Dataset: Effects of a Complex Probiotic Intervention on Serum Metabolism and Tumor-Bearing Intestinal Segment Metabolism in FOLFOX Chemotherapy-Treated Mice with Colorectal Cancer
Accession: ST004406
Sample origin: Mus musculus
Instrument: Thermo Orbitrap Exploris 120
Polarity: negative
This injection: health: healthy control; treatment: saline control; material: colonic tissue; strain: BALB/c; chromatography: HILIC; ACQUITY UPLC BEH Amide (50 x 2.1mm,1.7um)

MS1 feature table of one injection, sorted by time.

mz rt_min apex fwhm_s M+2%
377.208 3.03 2.7e5 5 -
837.255 3.03 2.6e5 4 -
736.298 3.03 2.6e5 3 -
954.207 3.03 2.6e5 3 -
935.727 3.03 2.6e5 3 -
438.902 3.03 2.5e5 3 -
132.946 3.03 2.5e5 5 -
1071.653 3.03 2.5e5 3 -
856.232 3.03 2.5e5 4 -
855.237 3.03 2.5e5 3 -
97.978 3.03 2.4e5 4 -
1022.665 3.03 2.4e5 3 85
953.216 3.03 2.3e5 3 -
510.932 3.03 2.2e5 5 -
739.278 3.03 2.2e5 5 -
687.311 3.03 2.2e5 3 -
689.299 3.03 2.2e5 3 -
785.287 3.03 2.1e5 3 -
76.313 3.03 2.1e5 4 -
1070.659 3.03 2.0e5 3 -
171.006 3.03 2.0e5 5 -
639.811 3.03 2.0e5 4 -
608.908 3.03 1.9e5 5 -
1020.677 3.03 1.8e5 3 -
665.803 3.03 1.7e5 3 -
788.267 3.03 1.7e5 5 -
212.957 3.03 1.6e5 5 -
534.922 3.03 1.5e5 3 -
228.063 3.03 1.5e5 5 -
240.951 3.03 1.5e5 3 -
806.250 3.03 1.5e5 4 -
691.784 3.03 1.4e5 6 -
345.213 3.03 1.3e5 3 -
480.931 3.03 1.3e5 3 -
672.792 3.03 1.3e5 4 -
1121.146 3.03 1.3e5 3 -
159.965 3.04 9.0e5 17 -
650.851 3.04 7.4e5 5 31
788.762 3.04 5.2e5 5 -
805.748 3.04 5.2e5 5 -
756.761 3.04 5.0e5 5 -
757.754 3.04 3.4e5 5 -
688.304 3.04 3.1e5 3 -
857.723 3.04 2.8e5 3 -
708.765 3.04 2.8e5 7 -
755.765 3.04 2.6e5 5 -
454.897 3.04 2.6e5 5 -
804.753 3.04 2.5e5 4 -
510.882 3.04 2.5e5 5 -
1054.666 3.04 2.2e5 4 -
840.753 3.04 2.2e5 5 -
412.906 3.04 2.1e5 5 -
1139.618 3.04 2.0e5 3 -
381.240 3.04 1.9e5 5 -
922.696 3.04 1.9e5 5 -
391.151 3.04 1.8e5 4 -
1103.650 3.04 1.7e5 4 -
887.730 3.04 1.6e5 5 -
1150.656 3.04 1.6e5 3 -
1055.654 3.04 1.5e5 4 -
637.820 3.04 1.4e5 3 -
757.262 3.04 1.4e5 5 -
666.803 3.04 1.3e5 4 -
253.130 3.05 1.7e6 3 -
648.850 3.05 1.3e6 6 -
219.098 3.05 1.3e6 2 -
99.008 3.05 7.2e5 8 -
119.017 3.05 6.0e5 3 -
179.038 3.05 5.4e5 3 -
253.092 3.05 4.5e5 3 -
707.772 3.05 3.0e5 5 -
807.735 3.05 3.0e5 6 -
202.938 3.05 2.9e5 3 -
906.708 3.05 2.7e5 4 -
706.777 3.05 2.5e5 5 -
159.029 3.05 2.5e5 11 -
177.040 3.05 2.5e5 8 -
170.969 3.05 2.1e5 5 -
172.985 3.05 2.0e5 5 -
924.686 3.05 2.0e5 6 -
657.788 3.05 2.0e5 5 -
237.061 3.05 1.9e5 6 -
824.720 3.05 1.8e5 7 102
329.193 3.05 1.6e5 4 -
807.241 3.05 1.5e5 4 -
87.008 3.06 9.9e5 3 -
129.019 3.06 5.2e5 6 -
137.996 3.06 3.0e5 13 -
690.784 3.06 3.0e5 5 -
658.783 3.06 3.0e5 5 -
689.783 3.06 2.9e5 11 -
758.746 3.06 2.7e5 5 -
709.757 3.06 2.3e5 6 -
646.798 3.06 1.9e5 10 -
742.776 3.06 1.8e5 7 -
147.946 3.06 1.8e5 3 -
888.716 3.06 1.7e5 6 -
221.154 3.06 1.6e5 8 -
957.676 3.06 1.5e5 3 -
114.980 3.07 5.2e5 11 -
154.037 3.07 4.6e5 14 -
644.799 3.07 2.9e5 11 -
659.775 3.07 2.7e5 7 -
244.093 3.07 2.0e5 3 -
759.732 3.07 1.7e5 4 -
155.021 3.08 9.3e5 6 -
158.970 3.08 7.5e5 11 -
726.744 3.08 3.0e5 6 -
660.765 3.08 2.3e5 5 -
630.767 3.08 1.5e5 7 -
661.757 3.08 1.4e5 4 -
729.719 3.08 1.4e5 6 -
710.743 3.08 1.4e5 3 -
610.785 3.08 1.3e5 5 -
159.077 3.09 8.0e5 3 -
546.822 3.09 4.6e5 8 47
72.993 3.09 3.6e5 12 -
102.056 3.09 3.3e5 4 -
242.043 3.09 3.0e5 5 -
592.812 3.09 2.3e5 7 -
728.725 3.09 2.2e5 5 -
730.714 3.09 1.4e5 6 -
94.980 3.09 1.4e5 10 -
631.742 3.09 1.4e5 5 -
679.739 3.09 1.3e5 4 -
350.868 3.11 1.8e6 10 29
448.845 3.11 1.0e6 8 37
432.814 3.11 7.5e5 7 34
189.087 3.11 5.2e5 3 -
530.791 3.11 4.8e5 7 36
590.811 3.11 4.7e5 6 -
628.767 3.11 3.7e5 7 -
494.833 3.11 1.9e5 8 -
210.017 3.11 1.8e5 6 -
630.747 3.11 1.5e5 4 -
692.764 3.11 1.4e5 6 -
492.834 3.12 4.3e5 8 -
394.858 3.12 4.2e5 9 -
123.902 3.12 3.5e5 13 -
117.954 3.12 1.9e5 10 -
125.900 3.12 1.8e5 13 -
160.949 3.12 1.7e5 7 -
396.856 3.12 1.4e5 8 -
334.837 3.13 1.3e6 9 28
252.892 3.13 1.0e6 10 -
296.882 3.13 2.8e5 11 -
181.014 3.13 2.4e5 12 -
161.944 3.13 2.1e5 10 -
390.803 3.13 1.3e5 6 -
103.003 3.14 1.3e6 12 -
236.860 3.14 1.2e6 10 -
493.830 3.14 2.9e5 10 -
201.113 3.14 2.8e5 3 -
135.029 3.14 2.8e5 10 -
591.807 3.14 2.8e5 10 -
238.858 3.14 2.7e5 10 -
254.890 3.14 2.2e5 10 -
451.820 3.14 1.7e5 9 -
292.827 3.14 1.5e5 7 -
171.066 3.15 9.3e5 3 -
167.021 3.16 1.4e6 3 -
175.072 3.16 5.4e5 3 -
353.843 3.16 2.6e5 10 -
395.853 3.17 3.2e5 10 -
156.005 3.17 1.7e5 13 -
530.847 3.17 1.5e5 8 -
227.067 3.18 6.4e5 8 -
292.060 3.18 3.7e5 6 -
572.859 3.18 2.5e5 10 29
211.001 3.18 1.9e5 6 -
350.108 3.18 1.7e5 5 -
297.876 3.18 1.6e5 10 -
670.835 3.18 1.5e5 16 -
301.165 3.20 1.1e6 3 -
242.043 3.20 8.4e5 3 -
214.012 3.21 4.7e5 5 -
474.882 3.21 3.4e5 10 -
432.871 3.21 2.0e5 10 -
191.056 3.21 1.8e5 6 -
490.913 3.21 1.8e5 17 -
142.025 3.21 1.4e5 13 -
416.840 3.21 1.3e5 8 -
205.082 3.22 1.5e6 3 -
515.101 3.22 6.0e5 3 -
376.905 3.22 4.8e5 10 22
290.087 3.22 1.9e5 3 -
165.040 3.22 1.4e5 6 -
162.939 3.23 1.1e6 8 -
185.093 3.23 4.9e5 3 -
182.031 3.23 2.5e5 14 -
163.024 3.23 2.1e5 6 -
392.936 3.23 1.9e5 9 -
136.964 3.24 1.5e6 3 -
231.941 3.24 5.9e5 3 -
278.928 3.24 5.7e5 8 16
334.895 3.24 3.6e5 9 -
313.944 3.24 2.9e5 3 -
236.918 3.24 2.7e5 7 -
314.027 3.24 2.4e5 4 -
135.980 3.24 2.3e5 4 -
318.863 3.24 1.8e5 8 -
294.028 3.24 1.7e5 3 -
478.982 3.24 1.7e5 5 -
220.886 3.24 1.5e5 8 -
128.035 3.25 9.8e5 3 -
199.035 3.25 9.2e5 3 -
145.061 3.25 9.1e5 5 -
360.931 3.25 3.0e5 3 -
236.004 3.25 2.6e5 6 -
215.967 3.25 2.4e5 3 -
458.908 3.25 1.5e5 4 -
381.005 3.25 1.3e5 6 -
321.082 3.27 1.0e6 3 -
331.054 3.27 8.5e5 4 -
254.015 3.27 7.7e5 5 -
262.954 3.27 5.2e5 3 -
299.027 3.27 3.3e5 3 -
269.017 3.27 2.6e5 3 -
378.103 3.27 2.4e5 3 -
173.009 3.27 2.3e5 6 -
230.038 3.27 2.1e5 3 -
313.043 3.27 1.5e5 3 -
376.962 3.27 1.4e5 3 -
354.020 3.28 1.1e6 3 -
436.023 3.28 9.8e5 3 -
175.072 3.28 6.2e5 3 -
312.010 3.28 3.9e5 2 -
442.991 3.28 3.8e5 3 -
360.988 3.28 3.6e5 3 -
165.019 3.28 3.0e5 10 -
306.038 3.28 2.9e5 5 -
135.971 3.28 1.9e5 8 -
194.905 3.28 1.4e5 4 -
130.050 3.29 7.0e5 2 -
281.107 3.29 2.3e5 3 -
434.947 3.29 2.1e5 3 -
283.027 3.29 1.6e5 5 -
173.017 3.30 8.6e5 3 -
538.046 3.30 7.2e5 2 -
827.920 3.30 3.4e5 10 -
885.961 3.31 1.6e6 3 -
803.959 3.31 1.6e6 4 -
594.987 3.31 1.5e6 5 -
688.971 3.31 1.4e6 3 -
606.968 3.31 1.3e6 7 -
721.956 3.31 1.3e6 6 -
686.018 3.31 1.3e6 3 -
768.021 3.31 1.1e6 3 -
389.999 3.31 1.1e6 3 -
553.985 3.31 9.6e5 5 -
950.925 3.31 9.6e5 3 -
485.001 3.31 9.3e5 3 -
938.944 3.31 9.3e5 3 -
751.479 3.31 9.3e5 3 -
774.938 3.31 9.2e5 5 -
967.965 3.31 9.2e5 3 -
729.973 3.31 9.0e5 3 -
897.941 3.31 8.7e5 4 -
856.940 3.31 8.6e5 5 -
815.940 3.31 8.6e5 5 -
850.024 3.31 7.0e5 3 -
1032.930 3.31 6.8e5 3 -
868.922 3.31 6.8e5 9 -
553.009 3.31 6.8e5 5 -
645.014 3.31 6.8e5 3 -
724.490 3.31 6.5e5 3 -
932.026 3.31 6.4e5 3 -
1114.931 3.31 6.4e5 3 -
683.488 3.31 6.4e5 3 -
512.984 3.31 6.3e5 5 -
733.937 3.31 6.3e5 3 -
802.951 3.31 5.8e5 13 -
991.925 3.31 5.6e5 4 -
1073.930 3.31 5.5e5 3 -
587.474 3.31 5.5e5 9 -
966.956 3.31 5.4e5 3 -
741.952 3.31 5.1e5 5 -
320.995 3.31 4.6e5 5 -
722.458 3.31 4.6e5 6 -
658.971 3.31 4.4e5 14 -
904.981 3.31 4.3e5 6 -
822.977 3.31 4.3e5 6 -
636.491 3.31 3.9e5 5 -
595.489 3.31 3.9e5 4 -
942.996 3.31 3.7e5 3 -
672.968 3.31 3.6e5 6 -
775.440 3.31 3.5e5 5 -
835.935 3.31 3.4e5 5 -
82.004 3.31 3.4e5 5 -
363.250 3.31 3.4e5 5 -
939.447 3.31 3.4e5 5 -
910.921 3.31 3.3e5 5 -
816.932 3.31 2.6e5 6 -
1003.910 3.31 2.6e5 5 -
1008.967 3.32 1.7e6 3 -
779.997 3.32 1.6e6 3 -
291.006 3.32 1.6e6 4 -
696.987 3.32 1.5e6 9 -
70.337 3.32 1.4e6 3 -
455.012 3.32 1.4e6 3 -
778.990 3.32 1.4e6 5 -
657.495 3.32 1.3e6 3 -
832.980 3.32 1.3e6 3 -
647.969 3.32 1.2e6 6 -
873.982 3.32 1.2e6 3 -
533.989 3.32 1.1e6 5 -
616.494 3.32 1.1e6 4 -
635.987 3.32 1.1e6 3 -
914.983 3.32 1.0e6 3 -
402.998 3.32 1.0e6 4 -
860.991 3.32 9.3e5 3 -
537.014 3.32 9.1e5 3 -
727.017 3.32 9.0e5 2 -
979.945 3.32 8.9e5 3 -
1090.969 3.32 8.8e5 3 -
575.493 3.32 8.3e5 3 -
739.498 3.32 8.3e5 3 -
171.027 3.32 8.1e5 5 -
1067.008 3.32 7.9e5 3 -
710.477 3.32 7.6e5 4 -
792.481 3.32 7.5e5 3 -
827.502 3.32 7.2e5 3 -
845.462 3.32 6.9e5 3 -
567.003 3.32 6.8e5 3 -
884.952 3.32 6.4e5 7 -
676.991 3.32 6.2e5 3 -
804.460 3.32 6.2e5 3 -
209.003 3.32 5.9e5 4 -
73.000 3.32 5.8e5 3 -
763.459 3.32 5.7e5 5 -
770.975 3.32 5.5e5 3 -
472.002 3.32 5.0e5 5 -
681.457 3.32 4.5e5 7 -
649.007 3.32 4.5e5 3 -
546.472 3.32 4.5e5 9 -
116.972 3.32 4.1e5 5 -
619.018 3.32 3.8e5 3 -
155.032 3.32 3.7e5 5 -
335.032 3.32 3.6e5 4 -
673.025 3.32 3.5e5 5 -
534.491 3.32 3.4e5 5 -
857.935 3.32 3.0e5 5 -
385.234 3.32 2.8e5 4 -
307.996 3.32 2.6e5 3 -
740.973 3.32 2.5e5 11 -
794.936 3.32 2.1e5 7 -
810.045 3.33 1.7e6 3 -
316.049 3.33 1.5e6 3 -
562.057 3.33 1.5e6 3 -
745.500 3.33 1.3e6 3 -
892.048 3.33 1.3e6 3 -
564.036 3.33 1.2e6 3 -
704.499 3.33 1.1e6 3 -
234.046 3.33 1.0e6 3 -
786.501 3.33 9.7e5 3 -
663.497 3.33 9.6e5 3 -
692.517 3.33 9.3e5 3 -
622.495 3.33 8.1e5 3 -
621.506 3.33 7.8e5 2 -
628.475 3.33 7.5e5 6 -
757.481 3.33 7.3e5 3 -
674.489 3.33 7.2e5 3 -
733.519 3.33 7.2e5 3 -
580.504 3.33 5.8e5 3 -
839.484 3.33 5.7e5 3 -
782.954 3.33 5.2e5 5 -
716.479 3.33 5.0e5 3 -
295.019 3.33 5.0e5 4 -
152.044 3.33 4.4e5 3 -
715.490 3.33 4.2e5 3 -
644.059 3.33 3.9e5 3 -
337.235 3.33 3.3e5 5 -
225.993 3.33 3.2e5 5 -
377.021 3.33 2.8e5 3 -
892.466 3.33 2.8e5 3 -
769.461 3.33 2.4e5 3 -
442.154 3.34 1.8e6 3 -
215.039 3.34 1.7e6 3 -
364.058 3.34 1.1e6 3 -
446.061 3.34 1.1e6 3 -
282.056 3.34 7.8e5 3 -
119.016 3.34 7.5e5 5 -
179.037 3.34 7.3e5 5 -
482.034 3.34 5.8e5 3 -
528.064 3.34 5.7e5 3 -
668.021 3.34 5.1e5 3 -
633.487 3.34 4.5e5 4 -
750.024 3.34 4.1e5 3 -
648.471 3.34 3.6e5 5 -
832.027 3.34 3.0e5 3 -
592.485 3.34 2.8e5 3 -
231.026 3.35 1.8e6 4 -
634.476 3.35 5.3e5 3 -
722.950 3.35 3.8e5 7 -
607.469 3.35 3.3e5 11 -
551.484 3.35 1.7e5 4 -
614.984 3.37 1.7e6 15 -
172.957 3.37 1.6e6 3 -
154.947 3.37 1.2e6 3 -
545.970 3.37 1.2e6 12 -
